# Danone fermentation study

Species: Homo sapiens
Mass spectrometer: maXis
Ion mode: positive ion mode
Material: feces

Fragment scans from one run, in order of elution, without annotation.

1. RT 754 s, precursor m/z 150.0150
> 82.0161|16
> 84.9602|10
> 99.0038|12
> 105.0350|100
> 127.0237|22
> 128.0228|20
> 131.0373|12
> 131.9373|16

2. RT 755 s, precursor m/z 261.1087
> 178.9964|5
> 182.9719|6
> 209.0312|7
> 221.0223|6
> 238.9299|6
> 256.9350|8
> 259.2032|6
> 261.1073|100

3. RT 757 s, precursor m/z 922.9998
> 175.9918|4
> 229.9205|10
> 236.9609|9
> 246.9200|4
> 247.9328|13
> 249.9316|4
> 250.9193|4
> 259.9336|4
> 268.9148|5
> 319.9341|17
> 320.9224|5
> 321.9282|12
> 337.9553|3
> 341.9306|6
> 342.9260|5
> 433.9439|14
> 451.9509|12
> 453.9497|10
> 454.9429|4
> 517.9589|4
> 543.9655|7
> 545.9620|4
> 563.9739|5
> 565.9614|27
> 566.9661|5
> 657.9774|7
> 675.9890|6
> 677.9736|64
> 678.9791|11
> 767.0828|3
> 769.6125|3
> 777.4852|4
> 789.9899|72
> 790.9913|18
> 920.9595|5
> 923.0120|100

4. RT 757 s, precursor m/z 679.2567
> 132.1528|4
> 283.0216|4
> 337.0143|6
> 337.1055|43
> 337.2990|4
> 338.1033|6
> 345.9495|5
> 365.1370|100
> 366.1461|32
> 367.1339|11
> 372.8474|5
> 451.0336|6
> 529.4292|4
> 550.7603|4
> 555.2475|7
> 556.6678|5
> 559.2277|6
> 563.5533|9
> 590.8163|4
> 591.2013|4
> 599.9045|5
> 612.9099|4
> 618.6136|5
> 624.2222|6
> 645.6557|9
> 660.6663|4

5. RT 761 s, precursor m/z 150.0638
> 77.0408|8
> 105.0333|100
> 106.0371|9
> 119.1421|11
> 122.0184|16
> 122.0911|5
> 128.0191|7
> 133.0009|8
> 138.0490|12
> 146.0316|7
> 150.0645|81

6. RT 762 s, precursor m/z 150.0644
> 95.0454|4
> 105.0332|100
> 144.9827|7
> 146.0080|5
> 150.0645|32

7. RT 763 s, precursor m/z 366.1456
> 86.0883|41
> 103.9835|57
> 108.0898|57
> 163.0763|65
> 204.2404|100
> 238.8976|44
> 248.8677|37
> 263.0962|50
> 275.1503|43
> 283.8992|30
> 304.8400|59
> 312.9492|39
> 320.0154|65
> 320.9517|50
> 322.0769|70
> 323.0685|61
> 326.0047|65
> 327.1467|61
> 331.3748|72
> 340.8990|39
> 364.3348|35

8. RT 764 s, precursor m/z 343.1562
> 105.0329|28
> 106.0361|6
> 149.0626|6
> 162.0616|3
> 163.0757|100
> 164.0778|11
> 224.0716|4
> 260.9715|3
> 283.0307|5

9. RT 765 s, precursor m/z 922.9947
> 175.9906|7
> 212.9122|6
> 230.9287|7
> 236.9559|7
> 245.9405|13
> 246.9231|13
> 247.9322|30
> 248.9216|7
> 249.9248|7
> 250.9153|9
> 256.9723|7
> 268.9236|7
> 299.9319|7
> 319.9306|11
> 321.9305|22
> 339.9384|12
> 411.9389|7
> 432.9325|6
> 433.9460|13
> 451.9519|10
> 453.9504|9
> 454.9542|8
> 543.9597|11
> 545.9673|8
> 565.9612|22
> 657.9696|8
> 675.9719|6
> 676.9875|6
> 677.9760|72
> 678.9594|13
> 769.9863|12
> 789.9866|100
> 790.9900|11
> 791.9907|7
> 808.0097|8
> 920.6183|6

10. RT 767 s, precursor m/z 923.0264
> 175.9883|14
> 225.9285|6
> 229.9147|8
> 232.1455|5
> 245.9341|9
> 246.9199|12
> 247.9340|17
> 248.9178|8
> 250.9134|13
> 256.9647|14
> 321.9309|11
> 339.9400|11
> 341.9343|7
> 351.0078|5
> 359.9592|6
> 431.9449|8
> 433.9416|11
> 453.9540|12
> 454.9369|6
> 456.9706|5
> 515.9894|5
> 544.9809|8
> 545.9576|15
> 563.9621|5
> 565.9665|21
> 566.9270|5
> 657.9666|9
> 675.9840|7
> 677.9766|64
> 678.9800|9
> 769.9922|6
> 789.9903|100
> 790.9673|15
> 790.9977|13
> 871.9099|5
> 921.0395|6

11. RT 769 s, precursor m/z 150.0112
> 105.0327|100
> 105.9643|6
> 106.0367|20
> 123.9727|11
> 126.9708|8
> 139.9787|8
> 143.0047|10

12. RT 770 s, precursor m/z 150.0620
> 105.0348|81
> 106.0354|14
> 114.9724|10
> 118.0201|11
> 122.0171|11
> 128.9658|11
> 129.0685|9
> 132.0094|19
> 150.0643|100

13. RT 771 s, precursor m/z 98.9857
> 87.0041|22
> 88.0057|11
> 97.0266|9
> 98.9833|100

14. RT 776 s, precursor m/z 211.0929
> 77.0759|4
> 79.0540|4
> 101.0572|4
> 105.0322|25
> 106.0480|4
> 149.0597|100
> 150.0643|17
> 183.9444|4
> 192.1034|3
> 193.9258|4

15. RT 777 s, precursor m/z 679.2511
> 150.0632|3
> 195.0018|3
> 262.9071|3
> 267.0021|4
> 337.1043|77
> 338.1120|12
> 339.1120|5
> 359.2442|5
> 365.1357|100
> 366.1458|32
> 496.9400|4
> 498.9278|4
> 522.4813|3
> 531.4305|4
> 540.7349|4
> 552.8431|4
> 552.9971|6
> 572.8459|4
> 592.7357|3
> 610.3939|4
> 639.7997|5
> 653.8374|3

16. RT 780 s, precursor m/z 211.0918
> 105.0318|43
> 125.9682|8
> 148.8062|5
> 149.0598|100
> 150.0470|5
> 151.0662|7
> 151.1126|6
> 164.9846|8
> 167.0053|6
> 195.1136|7
> 209.0639|7
> 211.0911|5

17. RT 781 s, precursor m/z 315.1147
> 105.0340|10
> 149.0600|100
> 150.0631|12
